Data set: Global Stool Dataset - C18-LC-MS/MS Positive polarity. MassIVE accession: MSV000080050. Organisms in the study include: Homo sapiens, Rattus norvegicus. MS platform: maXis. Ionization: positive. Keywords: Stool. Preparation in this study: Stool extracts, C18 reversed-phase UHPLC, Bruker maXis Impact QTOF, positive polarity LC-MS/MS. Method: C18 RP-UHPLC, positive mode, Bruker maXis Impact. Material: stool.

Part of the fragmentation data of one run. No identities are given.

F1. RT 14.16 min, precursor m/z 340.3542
* 102.090 : 146
* 109.872 : 91
* 149.132 : 91
* 157.098 : 97
* 163.137 : 109
* 177.969 : 94
* 181.061 : 120
* 186.181 : 102
* 232.118 : 95
* 244.070 : 104
* 266.052 : 105
* 277.875 : 109
* 278.993 : 100
* 284.293 : 122
* 299.252 : 122
* 299.299 : 142
* 338.339 : 360
* 340.357 : 999

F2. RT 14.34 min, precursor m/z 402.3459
* 108.055 : 59
* 109.064 : 119
* 121.062 : 77
* 123.040 : 65
* 136.051 : 422
* 136.073 : 94
* 137.058 : 851
* 138.065 : 417
* 139.071 : 85
* 149.058 : 104
* 150.064 : 170
* 151.075 : 83
* 159.074 : 63
* 163.071 : 205
* 177.089 : 999
* 178.092 : 87
* 191.106 : 85
* 402.345 : 352

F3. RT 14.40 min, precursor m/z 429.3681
* 137.095 : 47
* 149.095 : 75
* 151.073 : 49
* 163.109 : 183
* 165.088 : 999
* 166.092 : 162
* 167.069 : 102
* 175.110 : 57
* 177.088 : 171
* 187.108 : 57
* 191.105 : 153
* 201.126 : 70
* 205.120 : 194
* 219.136 : 68
* 233.151 : 68
* 247.166 : 54
* 289.206 : 47
* 429.369 : 134

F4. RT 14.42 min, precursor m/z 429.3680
* 137.094 : 77
* 149.094 : 80
* 151.074 : 57
* 163.109 : 142
* 164.079 : 48
* 165.089 : 999
* 166.091 : 76
* 167.067 : 60
* 175.107 : 67
* 177.088 : 175
* 190.089 : 48
* 191.104 : 133
* 205.119 : 138
* 219.137 : 75
* 247.166 : 68
* 289.209 : 83
* 401.339 : 53
* 429.368 : 118

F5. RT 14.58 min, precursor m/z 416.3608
* 105.075 : 20
* 122.071 : 38
* 123.079 : 74
* 138.067 : 20
* 150.066 : 209
* 151.073 : 999
* 152.078 : 201
* 153.083 : 29
* 155.082 : 30
* 163.109 : 20
* 164.079 : 61
* 177.090 : 54
* 190.098 : 20
* 191.104 : 248
* 192.105 : 41
* 205.119 : 41
* 219.137 : 19
* 416.360 : 378

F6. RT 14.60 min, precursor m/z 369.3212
* 118.970 : 73
* 174.120 : 75
* 185.106 : 69
* 187.120 : 999
* 188.124 : 107
* 191.013 : 82
* 200.132 : 75
* 273.180 : 70
* 307.129 : 80
* 323.216 : 77
* 325.207 : 144
* 327.228 : 99
* 328.222 : 80
* 330.236 : 86
* 349.319 : 82
* 353.109 : 75
* 354.297 : 107
* 369.323 : 575

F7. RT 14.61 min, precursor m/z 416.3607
* 107.050 : 15
* 122.071 : 34
* 123.079 : 61
* 135.079 : 28
* 137.059 : 25
* 138.065 : 17
* 150.066 : 283
* 151.074 : 999
* 152.078 : 124
* 163.074 : 34
* 164.081 : 59
* 173.094 : 16
* 176.082 : 21
* 177.088 : 35
* 191.105 : 235
* 192.108 : 36
* 205.121 : 17
* 416.361 : 215

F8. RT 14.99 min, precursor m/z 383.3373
* 105.064 : 55
* 126.970 : 72
* 161.138 : 62
* 170.090 : 55
* 174.983 : 83
* 183.996 : 58
* 186.115 : 135
* 186.138 : 67
* 187.121 : 560
* 188.127 : 176
* 199.119 : 76
* 200.130 : 99
* 243.167 : 59
* 313.164 : 54
* 341.160 : 62
* 368.309 : 112
* 381.326 : 185
* 383.338 : 999

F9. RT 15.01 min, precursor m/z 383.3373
* 87.991 : 137
* 99.077 : 93
* 104.040 : 98
* 151.156 : 106
* 186.113 : 137
* 187.120 : 892
* 188.125 : 170
* 199.118 : 109
* 200.128 : 131
* 201.137 : 107
* 212.126 : 95
* 214.139 : 95
* 214.245 : 134
* 257.057 : 118
* 368.313 : 100
* 369.320 : 148
* 381.327 : 196
* 383.337 : 999

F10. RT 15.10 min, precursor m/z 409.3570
* 95.080 : 118
* 107.077 : 129
* 109.980 : 125
* 121.098 : 134
* 127.002 : 145
* 171.095 : 127
* 174.114 : 296
* 185.112 : 147
* 187.120 : 875
* 188.126 : 122
* 199.111 : 156
* 199.144 : 142
* 200.142 : 118
* 204.041 : 131
* 382.141 : 129
* 391.300 : 127
* 394.329 : 185
* 409.358 : 999

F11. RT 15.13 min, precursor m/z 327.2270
* 115.963 : 157
* 132.840 : 109
* 134.993 : 116
* 190.961 : 113
* 192.872 : 162
* 194.862 : 132
* 206.869 : 125
* 211.875 : 95
* 215.899 : 116
* 217.884 : 135
* 220.874 : 190
* 237.899 : 121
* 243.887 : 109
* 254.096 : 95
* 258.896 : 97
* 283.322 : 109
* 284.099 : 97
* 327.223 : 999

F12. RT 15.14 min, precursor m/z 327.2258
* 90.058 : 130
* 115.964 : 240
* 156.981 : 125
* 176.857 : 119
* 185.133 : 114
* 193.878 : 128
* 202.873 : 176
* 215.882 : 233
* 220.867 : 139
* 222.862 : 181
* 225.868 : 115
* 230.866 : 167
* 233.895 : 339
* 244.887 : 170
* 245.884 : 200
* 247.010 : 147
* 325.217 : 194
* 327.228 : 999

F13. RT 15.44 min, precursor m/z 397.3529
* 134.096 : 60
* 164.106 : 63
* 172.136 : 70
* 172.993 : 64
* 186.113 : 69
* 187.122 : 958
* 188.127 : 194
* 200.145 : 92
* 213.132 : 75
* 215.147 : 74
* 224.100 : 81
* 325.178 : 61
* 340.267 : 65
* 350.247 : 69
* 379.310 : 84
* 381.330 : 72
* 382.334 : 162
* 397.353 : 999

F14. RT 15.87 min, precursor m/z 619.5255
* 179.115 : 66
* 227.209 : 71
* 287.120 : 48
* 294.243 : 55
* 321.238 : 111
* 322.237 : 83
* 323.253 : 340
* 324.263 : 52
* 414.945 : 53
* 455.999 : 74
* 521.274 : 65
* 573.337 : 61
* 591.609 : 58
* 608.711 : 48
* 617.430 : 77
* 617.505 : 140
* 617.605 : 48
* 619.528 : 999

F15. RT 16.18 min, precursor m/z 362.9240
* 90.974 : 183
* 153.133 : 99
* 158.813 : 105
* 158.962 : 999
* 161.020 : 93
* 195.126 : 99
* 226.950 : 330
* 227.950 : 112
* 236.094 : 94
* 237.119 : 91
* 261.141 : 94
* 270.298 : 93
* 284.057 : 90
* 319.252 : 104
* 321.162 : 113
* 323.182 : 102
* 337.185 : 108
* 361.230 : 110

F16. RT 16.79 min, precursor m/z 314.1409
* 92.895 : 166
* 141.955 : 214
* 156.893 : 746
* 174.899 : 999
* 186.904 : 208
* 190.001 : 210
* 192.912 : 457
* 200.872 : 160
* 202.894 : 218
* 218.868 : 206
* 220.902 : 318
* 224.909 : 230
* 230.886 : 275
* 248.899 : 326
* 254.887 : 162
* 266.909 : 162
* 291.122 : 170
* 298.814 : 158

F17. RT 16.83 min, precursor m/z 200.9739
* 96.939 : 194
* 97.971 : 309
* 113.963 : 304
* 114.954 : 236
* 115.944 : 130
* 115.978 : 770
* 116.975 : 206
* 128.953 : 140
* 131.973 : 999
* 132.972 : 137
* 133.990 : 195
* 135.944 : 171
* 141.968 : 402
* 146.955 : 132
* 149.982 : 213
* 158.957 : 132
* 159.967 : 261
* 164.997 : 128

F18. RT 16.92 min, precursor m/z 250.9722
* 60.919 : 93
* 97.991 : 93
* 113.964 : 142
* 114.964 : 136
* 115.959 : 999
* 116.962 : 96
* 133.967 : 313
* 150.903 : 101
* 156.893 : 156
* 163.151 : 101
* 181.884 : 101
* 188.905 : 182
* 203.892 : 110
* 208.921 : 95
* 214.923 : 116
* 224.932 : 159
* 228.917 : 95
* 238.845 : 93

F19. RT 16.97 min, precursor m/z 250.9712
* 113.961 : 188
* 113.981 : 113
* 115.960 : 999
* 128.898 : 137
* 133.970 : 562
* 139.063 : 123
* 141.070 : 123
* 153.030 : 116
* 159.044 : 109
* 165.002 : 230
* 169.063 : 116
* 188.908 : 135
* 194.941 : 125
* 198.930 : 135
* 215.923 : 109
* 223.088 : 111
* 226.865 : 190
* 226.925 : 120
